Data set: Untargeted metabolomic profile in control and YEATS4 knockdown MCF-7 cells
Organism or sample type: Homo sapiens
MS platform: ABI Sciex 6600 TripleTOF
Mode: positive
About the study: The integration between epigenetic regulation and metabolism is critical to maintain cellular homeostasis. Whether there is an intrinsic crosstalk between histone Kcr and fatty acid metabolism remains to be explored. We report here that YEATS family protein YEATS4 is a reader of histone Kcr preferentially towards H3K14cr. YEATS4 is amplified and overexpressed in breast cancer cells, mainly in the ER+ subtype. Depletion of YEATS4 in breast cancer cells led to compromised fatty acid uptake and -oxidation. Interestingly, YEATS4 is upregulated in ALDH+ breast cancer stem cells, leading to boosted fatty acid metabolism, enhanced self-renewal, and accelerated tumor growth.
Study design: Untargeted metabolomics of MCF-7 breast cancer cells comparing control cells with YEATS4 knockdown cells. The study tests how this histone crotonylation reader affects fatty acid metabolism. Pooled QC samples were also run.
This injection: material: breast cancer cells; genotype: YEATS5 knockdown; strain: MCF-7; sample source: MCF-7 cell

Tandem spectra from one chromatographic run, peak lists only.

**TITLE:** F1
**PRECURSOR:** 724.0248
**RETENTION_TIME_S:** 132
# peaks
[575.5262, 100]
[724.0235, 30]
[184.0776, 13]
[665.4426, 11]
[450.3150, 7]
[716.5629, 7]
[463.8050, 5]
[476.3279, 5]
[541.4641, 5]
[125.0018, 4]
[146.9894, 4]
[265.2615, 4]
[339.3040, 4]
[451.3087, 4]
[573.5253, 4]
[574.5287, 4]
[609.4194, 4]
[609.9190, 4]
[656.4606, 4]
[722.2397, 4]

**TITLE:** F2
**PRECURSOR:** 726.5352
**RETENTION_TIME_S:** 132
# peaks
[726.5404, 100]
[667.4562, 16]
[543.4608, 6]
[146.9843, 4]
[184.0814, 1]
[521.4780, 1]
[86.0963, 1]
[724.5228, 1]
[724.0349, 1]

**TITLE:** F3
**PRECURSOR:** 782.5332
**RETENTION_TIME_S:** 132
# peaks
[726.5366, 100]
[184.0795, 29]
[262.0644, 17]
[667.4598, 13]
[543.4411, 5]
[723.5282, 3]
[521.4780, 2]

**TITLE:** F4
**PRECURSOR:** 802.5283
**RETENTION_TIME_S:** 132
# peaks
[802.5288, 100]
[782.6043, 81]
[184.0852, 39]
[723.5320, 13]
[262.0644, 9]
[532.3105, 9]
[641.5383, 9]
[701.5269, 9]
[704.5565, 9]
[717.5301, 9]
[784.5516, 9]
[103.0168, 4]
[124.8369, 4]
[185.0399, 4]
[267.2198, 4]
[287.6853, 4]
[300.2749, 4]
[381.3919, 4]
[391.7063, 4]
[443.0321, 4]
[445.7548, 4]
[448.4381, 4]
[450.2434, 4]
[450.3478, 4]
[513.2500, 4]
[521.4588, 4]
[528.7336, 4]
[548.2711, 4]
[595.2437, 4]
[599.5236, 4]
[605.7266, 4]
[633.1403, 4]
[661.5366, 4]
[666.8282, 4]
[675.6614, 4]
[683.4281, 4]

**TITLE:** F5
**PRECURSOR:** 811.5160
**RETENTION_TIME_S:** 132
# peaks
[726.5442, 100]
[802.5527, 16]
[184.0814, 13]
[262.0667, 9]
[667.4780, 9]
[185.0819, 6]
[263.0595, 6]
[753.5576, 6]
[793.5880, 6]
[288.7638, 3]
[360.8850, 3]
[628.4882, 3]
[632.2036, 3]
[676.3447, 3]
[700.4962, 3]
[701.4860, 3]
[704.5490, 3]
[729.5475, 3]
[742.4648, 3]
[745.5660, 3]
[752.4970, 3]
[777.1138, 3]
[779.4426, 3]
[784.5910, 3]
[798.6041, 3]
[809.0154, 3]
[526.8126, 3]
[529.5192, 3]
[530.2309, 3]
[532.3008, 3]
[535.7726, 3]
[609.3846, 3]
[610.1863, 3]
[611.5410, 3]
[612.5040, 3]
[613.4957, 3]

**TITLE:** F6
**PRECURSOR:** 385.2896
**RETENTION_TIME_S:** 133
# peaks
[81.0744, 100]
[93.0758, 100]
[67.0576, 75]
[91.0572, 75]
[79.0574, 50]
[105.0711, 50]
[107.0903, 50]
[136.0722, 50]
[149.1373, 50]
[385.2883, 50]
[59.0545, 25]
[64.9727, 25]
[69.0739, 25]
[77.0423, 25]
[95.0878, 25]
[117.0773, 25]
[119.0901, 25]
[121.1077, 25]
[129.0583, 25]
[131.0923, 25]
[143.0732, 25]
[145.1009, 25]
[147.0883, 25]
[155.0752, 25]
[163.0220, 25]
[166.0758, 25]
[177.0847, 25]
[200.1007, 25]
[227.1920, 25]
[246.0501, 25]
[254.8326, 25]
[288.1361, 25]
[293.1916, 25]
[295.2020, 25]
[334.1490, 25]
[339.1333, 25]

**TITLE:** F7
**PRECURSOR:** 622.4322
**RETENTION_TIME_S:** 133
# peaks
[184.0777, 100]
[86.0990, 11]
[119.0855, 4]
[133.0838, 4]
[135.8722, 4]
[185.0724, 4]
[200.8468, 4]
[235.0349, 4]
[249.3147, 4]
[285.7175, 4]
[335.2752, 4]
[356.9579, 4]
[386.3014, 4]
[436.9625, 4]
[455.2554, 4]
[481.3253, 4]
[548.9230, 4]
[586.3250, 4]
[350.2219, 3]
[351.2246, 3]
[351.8201, 3]
[355.3083, 3]
[363.2330, 3]
[379.4568, 3]
[381.3921, 3]
[385.2828, 3]
[394.2082, 3]
[441.6637, 3]
[443.1269, 3]
[445.4701, 3]
[446.0101, 3]
[447.4210, 3]
[447.9474, 3]
[450.3092, 3]
[452.1422, 3]
[458.7735, 3]

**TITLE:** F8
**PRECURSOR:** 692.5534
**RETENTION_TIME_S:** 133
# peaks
[184.0815, 100]
[692.5518, 49]

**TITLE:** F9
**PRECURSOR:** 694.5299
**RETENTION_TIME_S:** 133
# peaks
[184.0834, 100]
[692.5591, 59]
[185.0801, 14]
[186.0833, 10]
[86.1016, 2]

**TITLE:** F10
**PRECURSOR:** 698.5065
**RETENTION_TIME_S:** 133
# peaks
[698.5005, 100]
[184.0777, 55]
[639.4329, 48]
[694.5652, 36]
[146.9827, 14]
[515.4462, 14]
[86.0963, 11]
[185.0839, 11]
[186.0833, 11]
[221.0946, 7]
[493.4408, 7]
[41.9341, 4]
[76.9128, 4]
[117.0940, 4]
[120.0875, 4]
[177.1165, 4]
[222.1072, 4]
[308.2641, 4]
[352.1945, 4]
[369.1441, 4]
[468.3015, 4]
[519.3815, 4]
[553.7706, 4]
[557.4311, 4]
[452.3245, 3]
[453.1378, 3]
[453.4490, 3]
[501.4839, 3]
[506.0609, 3]
[508.0229, 3]
[509.7285, 3]
[510.4522, 3]
[510.5729, 3]
[513.1642, 3]
[519.5544, 3]
[520.6954, 3]

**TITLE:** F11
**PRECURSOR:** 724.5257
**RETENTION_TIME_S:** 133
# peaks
[184.0796, 100]
[702.5363, 75]
[561.5198, 16]
[665.4501, 8]
[450.3122, 7]
[541.4316, 5]
[86.1003, 3]
[464.3078, 3]
[472.3460, 3]
[476.3250, 3]
[519.4711, 3]
[583.4733, 3]
[610.4122, 3]
[642.4394, 3]
[643.4337, 3]

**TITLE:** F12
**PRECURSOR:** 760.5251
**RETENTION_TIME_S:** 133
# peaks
[184.0815, 100]
[185.0820, 5]

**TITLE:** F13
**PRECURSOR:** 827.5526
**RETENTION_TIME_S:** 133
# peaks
[760.6149, 100]
[184.0796, 64]
[742.5148, 10]
[726.5369, 9]
[185.0820, 3]
[683.4210, 3]
[809.5594, 3]
[86.0950, 2]
[340.2290, 2]
[412.4711, 2]
[619.5573, 2]
[741.7415, 2]
[766.5566, 2]
[767.4946, 2]

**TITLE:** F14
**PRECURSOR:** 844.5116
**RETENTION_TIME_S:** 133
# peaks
[726.5369, 100]
[184.0796, 75]
[657.8730, 50]
[701.5234, 50]
[742.5378, 50]
[785.4694, 50]
[810.5394, 50]
[826.5662, 50]
[827.5201, 50]
[43.0406, 25]
[45.9625, 25]
[251.9868, 25]
[272.8409, 25]
[275.3048, 25]
[372.0579, 25]
[415.2215, 25]
[417.4323, 25]
[564.1771, 25]
[579.1362, 25]
[580.9640, 25]
[591.4714, 25]
[616.2211, 25]
[619.2390, 25]
[686.4222, 25]
[698.4819, 25]
[703.5685, 25]
[721.8849, 25]
[722.4137, 25]
[724.5533, 25]
[725.5145, 25]
[727.5259, 25]
[728.5080, 25]
[729.5629, 25]
[740.4177, 25]
[743.5338, 25]
[745.0828, 25]

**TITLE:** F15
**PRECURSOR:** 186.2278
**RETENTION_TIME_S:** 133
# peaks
[57.0724, 100]
[71.0892, 100]
[131.0681, 100]
[148.0461, 100]
[168.0685, 100]
[41.0415, 50]
[67.0369, 50]
[68.9291, 50]
[74.1042, 50]
[126.0647, 50]
[134.0583, 50]
[159.1071, 50]
[186.2271, 50]
[41.9122, 43]
[43.0563, 43]
[44.0039, 43]
[50.9120, 43]
[52.9260, 43]
[53.0437, 43]
[57.9881, 43]
[60.0480, 43]
[68.0499, 43]
[118.9598, 43]
[119.0717, 43]
[120.1337, 43]
[121.9381, 43]
[124.0406, 43]
[130.1639, 43]
[130.9169, 43]
[133.1194, 43]
[135.1360, 43]
[137.8996, 43]
[141.0447, 43]
[144.0869, 43]
[148.8320, 43]
[150.0569, 43]

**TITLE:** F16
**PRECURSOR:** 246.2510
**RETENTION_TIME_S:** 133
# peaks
[184.2150, 100]
[136.0689, 60]
[70.0667, 40]
[71.0868, 40]
[142.1635, 40]
[44.0505, 20]
[55.9725, 20]
[59.0049, 20]
[81.0681, 20]
[84.0844, 20]
[94.1296, 20]
[107.0932, 20]
[109.0318, 20]
[110.0688, 20]
[143.0614, 20]
[174.0791, 20]
[187.0911, 20]
[156.1007, 17]
[158.0894, 17]
[160.0320, 17]
[161.0684, 17]
[162.1189, 17]
[163.1476, 17]
[167.8372, 17]
[168.0904, 17]
[172.9979, 17]
[173.9438, 17]
[176.8641, 17]
[180.9752, 17]
[182.0943, 17]
[183.0381, 17]
[183.7918, 17]
[184.0777, 17]
[185.2273, 17]
[186.0718, 17]
[186.2328, 17]

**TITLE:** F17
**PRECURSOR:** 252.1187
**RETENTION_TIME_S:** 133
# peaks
[136.0656, 100]
[73.0314, 3]
[99.0448, 3]
[117.0575, 3]

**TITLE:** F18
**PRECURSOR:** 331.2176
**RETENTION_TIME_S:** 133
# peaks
[136.0672, 100]
[98.9889, 18]
[268.1787, 16]
[210.1906, 12]
[93.0758, 6]
[101.0620, 6]
[286.1785, 6]
[314.1945, 6]
[331.2140, 6]
[43.0167, 3]
[92.0240, 3]
[97.0175, 3]
[116.0577, 3]
[117.0515, 3]
[119.0502, 3]
[130.0709, 3]
[157.0873, 3]
[175.0000, 3]
[176.9781, 3]
[233.1384, 3]
[239.1137, 3]
[240.1776, 3]
[241.0998, 3]
[252.1654, 3]
[285.1927, 3]
[288.1289, 3]
[208.9617, 3]
[209.0857, 3]
[211.2678, 3]
[214.1393, 3]
[215.0658, 3]
[218.9038, 3]
[221.2138, 3]
[223.0948, 3]
[224.1098, 3]
[237.1402, 3]

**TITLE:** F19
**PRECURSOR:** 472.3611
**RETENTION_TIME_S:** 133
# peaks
[472.3582, 100]
[85.0278, 47]
[60.0806, 32]
[81.0693, 32]
[98.9875, 32]
[49.9390, 16]
[93.0718, 16]
[107.0917, 16]
[119.0886, 16]
[133.0968, 16]
[136.0689, 16]
[145.1009, 16]
[147.0900, 16]
[159.1213, 16]
[228.1505, 16]
[242.7479, 16]
[268.1810, 16]
[296.1396, 16]
[310.0507, 16]
[339.1747, 16]
[419.0073, 16]
[437.1770, 16]
[455.2014, 16]
[284.2797, 14]
[285.2022, 14]
[287.1469, 14]
[287.9167, 14]
[290.1147, 14]
[316.2081, 14]
[328.9518, 14]
[329.0563, 14]
[330.3807, 14]
[331.1654, 14]
[333.4019, 14]
[334.9124, 14]
[336.0889, 14]

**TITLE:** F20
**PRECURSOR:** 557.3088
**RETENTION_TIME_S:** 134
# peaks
[385.2883, 100]
[187.1546, 10]
[368.3345, 10]
[93.0758, 6]
[98.9889, 6]
[117.0743, 6]
[129.0583, 6]
[155.0140, 6]
[159.1195, 6]
[173.0293, 6]
[185.1394, 6]
[195.0104, 6]
[199.1476, 6]
[211.1575, 6]
[223.1599, 6]
[229.0578, 6]
[281.9906, 6]
[293.2325, 6]
[311.2495, 6]
[472.3735, 6]
[557.3149, 6]
[149.1373, 3]
[161.1023, 3]
[167.0861, 3]
[171.1250, 3]
[173.1347, 3]
[175.1265, 3]
[190.1949, 3]
[201.1377, 3]
[202.8475, 3]
[209.1527, 3]
[216.7922, 3]
[221.1155, 3]
[225.1630, 3]
[227.1920, 3]
[230.8223, 3]

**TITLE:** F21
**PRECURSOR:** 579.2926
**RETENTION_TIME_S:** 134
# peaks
[195.0123, 100]
[579.2952, 46]
[385.2939, 26]
[407.2701, 15]
[425.2760, 15]
[184.0891, 10]
[487.2200, 10]
[129.0615, 5]
[153.0326, 5]
[155.0192, 5]
[175.1432, 5]
[185.0820, 5]
[199.1218, 5]
[222.7444, 5]
[233.0976, 5]
[283.2121, 5]
[311.2396, 5]
[368.3264, 5]
[390.3170, 5]
[517.0748, 5]
[559.6431, 5]
[416.0667, 4]
[416.7091, 4]
[418.6766, 4]
[421.3436, 4]
[421.6985, 4]
[423.9873, 4]
[428.1995, 4]
[430.2085, 4]
[432.9354, 4]
[433.9916, 4]
[435.1137, 4]
[438.2885, 4]
[438.3914, 4]
[439.8286, 4]
[443.8165, 4]

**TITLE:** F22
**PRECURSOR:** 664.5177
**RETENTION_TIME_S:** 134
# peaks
[184.0777, 100]
[664.5223, 32]
[608.4139, 6]
[523.4827, 5]
[552.3693, 4]
[579.2850, 2]

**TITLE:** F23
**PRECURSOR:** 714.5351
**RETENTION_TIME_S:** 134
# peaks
[573.5087, 100]
[714.5444, 71]
[655.4529, 28]
[664.5295, 10]
[184.0777, 6]
[531.4777, 5]
[57.0225, 3]
[86.0963, 3]
[146.9861, 3]
[244.2919, 3]
[311.2694, 3]
[590.9485, 3]
[642.4465, 3]

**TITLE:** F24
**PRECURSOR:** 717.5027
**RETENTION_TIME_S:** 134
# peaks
[576.5316, 100]
[658.4211, 10]
[573.5087, 9]
[575.5231, 6]
[184.0796, 5]
[714.5444, 5]
[162.9574, 3]

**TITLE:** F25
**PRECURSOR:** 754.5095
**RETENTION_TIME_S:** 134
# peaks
[576.5383, 100]
[695.4988, 63]
[184.0777, 57]
[571.4944, 24]
[146.9861, 15]
[717.5115, 14]
[86.1003, 12]
[658.4355, 9]
[575.5264, 7]
[613.5237, 7]
[711.4523, 7]
[262.0690, 5]
[441.2562, 5]
[446.8534, 5]
[549.5225, 5]
[694.4763, 5]
[716.4842, 5]
[726.5558, 5]
[752.2467, 5]
[63.9583, 2]
[94.8728, 2]
[97.9332, 2]
[126.9737, 2]
[145.0654, 2]
[159.0894, 2]
[176.1732, 2]
[191.1478, 2]
[210.8206, 2]
[262.9366, 2]
[276.3154, 2]
[281.2784, 2]
[309.3112, 2]
[574.7344, 2]
[577.4329, 2]
[595.4736, 2]
[629.8702, 2]

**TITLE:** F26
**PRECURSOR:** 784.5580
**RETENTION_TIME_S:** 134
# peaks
[184.0815, 100]
[754.5612, 66]
[726.5255, 17]
[695.5062, 10]
[643.5477, 8]
[699.5297, 8]
[262.0668, 6]
[571.4944, 6]
[86.1003, 4]
[125.0082, 4]
[240.2081, 4]
[264.0590, 4]
[601.3179, 4]
[700.5485, 4]
[752.2313, 4]

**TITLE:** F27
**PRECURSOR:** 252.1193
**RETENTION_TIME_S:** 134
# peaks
[136.0673, 100]
[117.0576, 4]
[73.0302, 3]
[119.0395, 2]
[99.0476, 2]

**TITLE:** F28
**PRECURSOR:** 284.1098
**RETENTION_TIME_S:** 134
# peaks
[136.0656, 100]
[119.0395, 5]
[45.0363, 3]
[73.0278, 3]
[81.0757, 3]
[117.0591, 3]
[165.0740, 3]
[211.0738, 3]
[221.0633, 3]

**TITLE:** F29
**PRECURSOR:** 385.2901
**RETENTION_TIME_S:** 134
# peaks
[91.0586, 100]
[79.0561, 80]
[93.0704, 80]
[119.0870, 80]
[67.0577, 60]
[129.0727, 60]
[295.2190, 60]
[69.0447, 40]
[77.0423, 40]
[81.0769, 40]
[95.0906, 40]
[105.0696, 40]
[107.0917, 40]
[131.0939, 40]
[133.1065, 40]
[136.0656, 40]
[157.1050, 40]
[385.2884, 40]
[57.0363, 20]
[109.1023, 20]
[121.1092, 20]
[128.0354, 20]
[132.9687, 20]
[135.0854, 20]
[145.1060, 20]
[147.0867, 20]
[159.0841, 20]
[173.1366, 20]
[179.0708, 20]
[195.0399, 20]
[199.1516, 20]
[201.1757, 20]
[211.1514, 20]
[216.1946, 20]
[224.1141, 20]
[233.0547, 20]

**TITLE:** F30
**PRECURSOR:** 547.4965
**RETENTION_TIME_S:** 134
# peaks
[547.4885, 100]
[237.2269, 20]
[219.2180, 16]
[69.0704, 12]
[109.1023, 12]
[121.1046, 12]
[123.1219, 12]
[67.0577, 8]
[71.0857, 8]
[81.0719, 8]
[83.0848, 8]
[97.1006, 8]
[111.1226, 8]
[135.1214, 8]
[137.1399, 8]
[145.1077, 8]
[480.7768, 8]
[56.9652, 4]
[91.0612, 4]
[93.0677, 4]
[95.0906, 4]
[107.0874, 4]
[151.1591, 4]
[165.8513, 4]
[174.1607, 4]
[181.1701, 4]
[240.0100, 4]
[250.7881, 4]
[291.7088, 4]
[293.1917, 4]
[304.1499, 4]
[340.3120, 4]
[374.8717, 3]
[378.6635, 3]
[381.1946, 3]
[385.2387, 3]

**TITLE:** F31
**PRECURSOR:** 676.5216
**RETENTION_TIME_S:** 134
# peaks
[184.0796, 100]
[676.5206, 35]
[535.5062, 3]

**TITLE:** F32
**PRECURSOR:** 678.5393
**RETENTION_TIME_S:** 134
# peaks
[184.0815, 100]
[678.5362, 42]

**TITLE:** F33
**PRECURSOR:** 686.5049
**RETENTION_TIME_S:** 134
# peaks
[678.5362, 100]
[184.0815, 73]
[545.4713, 3]

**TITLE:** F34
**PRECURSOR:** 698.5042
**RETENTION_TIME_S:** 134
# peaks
[547.4984, 100]
[698.5081, 24]
[639.4295, 11]
[184.0796, 4]
[515.4240, 4]
[688.5228, 3]
[280.2752, 3]

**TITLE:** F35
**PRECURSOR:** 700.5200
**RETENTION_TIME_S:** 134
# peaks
[700.5226, 100]
[641.4426, 22]
[517.4457, 8]
[146.9861, 5]
[495.4565, 5]
[86.0977, 5]
[639.4189, 2]
[698.4969, 2]
[184.0815, 1]
[472.2972, 1]
[450.3242, 1]
[491.3764, 1]
[515.4048, 1]
[559.5036, 1]

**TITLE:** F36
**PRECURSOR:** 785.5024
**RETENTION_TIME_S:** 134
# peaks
[700.5189, 100]
[641.4390, 22]
[184.0777, 22]
[517.4457, 6]
[185.0820, 5]
[644.5679, 5]
[726.4764, 4]
[727.5184, 4]
[86.1003, 2]
[146.9878, 2]
[495.4659, 2]

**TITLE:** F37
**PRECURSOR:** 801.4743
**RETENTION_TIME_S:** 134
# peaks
[785.6114, 100]
[700.5189, 75]
[184.0777, 59]
[716.4881, 59]
[783.5880, 35]
[383.1590, 24]
[621.3392, 24]
[644.5607, 24]
[762.7017, 24]
[125.9890, 12]
[149.8866, 12]
[162.9628, 12]
[199.1813, 12]
[213.1246, 12]
[238.8878, 12]
[263.2968, 12]
[354.2336, 12]
[407.4659, 12]
[456.1615, 12]
[487.2759, 12]
[500.2134, 12]
[501.9751, 12]
[509.1513, 12]
[580.9946, 12]
[624.4925, 12]
[641.4319, 12]
[657.3867, 12]
[660.6264, 12]
[663.5012, 12]
[667.2206, 12]
[683.8805, 12]
[699.4964, 12]
[726.4954, 12]
[727.5488, 12]
[736.9077, 12]
[741.5273, 12]

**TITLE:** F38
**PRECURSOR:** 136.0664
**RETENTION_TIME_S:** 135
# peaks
[119.0395, 100]
[136.0656, 32]
[92.0267, 18]
[94.0424, 9]
[67.0300, 7]
[65.0157, 4]
[91.0599, 3]
[77.0139, 3]
[109.0582, 3]

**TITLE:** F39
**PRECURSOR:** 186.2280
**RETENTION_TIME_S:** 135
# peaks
[57.0703, 100]
[119.0395, 87]
[43.0563, 50]
[136.0656, 45]
[71.0904, 27]
[134.0632, 27]
[41.0397, 18]
[74.1030, 18]
[85.1043, 18]
[92.0280, 18]
[55.0563, 9]
[58.0705, 9]
[67.0277, 9]
[68.0510, 9]
[70.0668, 9]
[81.0339, 9]
[82.0644, 9]
[93.0596, 9]
[94.0410, 9]
[98.0626, 9]
[107.9953, 9]
[110.0335, 9]
[126.0222, 9]
[130.1639, 9]
[131.0698, 9]
[142.0697, 9]
[152.0728, 9]
[158.0700, 9]
[159.0575, 9]
[161.9454, 9]
[168.0504, 9]
[171.0882, 9]
[46.0635, 8]
[135.9083, 8]
[138.0647, 8]
[139.0175, 8]

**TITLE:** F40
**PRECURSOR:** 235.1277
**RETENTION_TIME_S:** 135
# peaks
[110.0718, 100]
[70.0679, 36]
[235.1275, 28]
[82.0530, 14]
[162.1099, 14]
[81.0440, 9]
[83.0630, 9]
[93.0501, 9]
[95.0645, 9]
[99.0476, 9]
[136.0738, 9]
[138.0663, 9]
[147.1259, 9]
[156.0832, 9]
[166.0614, 9]
[174.1032, 9]
[179.1141, 9]
[189.1169, 9]
[190.1000, 9]
[207.1333, 9]
[217.1152, 9]
[41.0415, 5]
[56.0535, 5]
[57.0724, 5]
[84.0535, 5]
[89.0223, 5]
[98.0599, 5]
[101.0677, 5]
[112.0460, 5]
[114.9867, 5]
[122.0747, 5]
[123.0487, 5]
[130.0789, 5]
[144.0802, 5]
[145.0772, 5]
[149.0687, 5]
